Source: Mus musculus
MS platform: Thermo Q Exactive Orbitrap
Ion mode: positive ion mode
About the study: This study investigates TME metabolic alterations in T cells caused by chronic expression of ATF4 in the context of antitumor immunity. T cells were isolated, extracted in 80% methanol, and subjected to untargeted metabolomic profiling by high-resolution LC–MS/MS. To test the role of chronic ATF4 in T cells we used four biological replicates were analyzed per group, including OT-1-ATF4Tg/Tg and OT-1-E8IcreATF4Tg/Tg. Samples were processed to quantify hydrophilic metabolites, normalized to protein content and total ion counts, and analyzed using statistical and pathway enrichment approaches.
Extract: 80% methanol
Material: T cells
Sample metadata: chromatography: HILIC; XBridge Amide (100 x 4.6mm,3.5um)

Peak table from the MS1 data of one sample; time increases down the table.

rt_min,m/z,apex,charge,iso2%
13.63,154.0442,1.8e4,-,-
13.66,657.1217,3.9e4,-,-
13.66,68.1278,3.0e4,-,-
13.66,160.1160,2.1e4,-,-
13.66,220.1331,1.8e4,-,-
13.69,673.0946,3.0e4,-,-
13.69,343.2332,2.2e4,-,-
13.69,140.1068,1.8e4,-,-
13.72,156.1381,2.3e4,-,-
13.72,164.1280,2.1e4,-,-
13.72,184.1807,1.9e4,-,-
13.72,244.1652,1.8e4,-,-
13.75,132.1133,4.0e4,-,-
13.75,104.0528,1.7e4,-,-
13.78,505.9739,2.4e5,-,-
13.78,501.0176,1.7e5,-,-
13.78,521.9471,1.1e5,-,-
13.78,119.0832,3.4e4,-,-
13.78,114.0549,2.9e4,-,-
13.78,549.9373,2.1e4,-,-
13.78,565.9103,2.0e4,-,-
13.78,153.0641,1.9e4,-,-
13.78,110.0712,1.8e4,-,-
13.80,132.0969,3.2e5,-,-
13.80,527.9573,5.9e4,-,-
13.80,543.9304,5.1e4,-,-
13.80,522.9870,4.4e4,-,-
13.80,565.9799,2.6e4,-,-
13.80,196.1078,2.1e4,-,-
13.80,338.1612,1.9e4,-,-
13.86,89.1072,3.3e5,-,-
13.86,205.0968,3.2e4,-,-
13.89,112.0504,4.8e4,-,-
13.89,132.0612,3.0e4,-,-
13.89,228.1703,1.7e4,-,-
13.92,434.3117,7.4e4,-,-
13.92,271.2375,7.0e4,-,-
13.92,176.1391,5.3e4,-,-
13.92,146.1287,2.2e4,-,-
13.92,274.2738,1.9e4,-,-
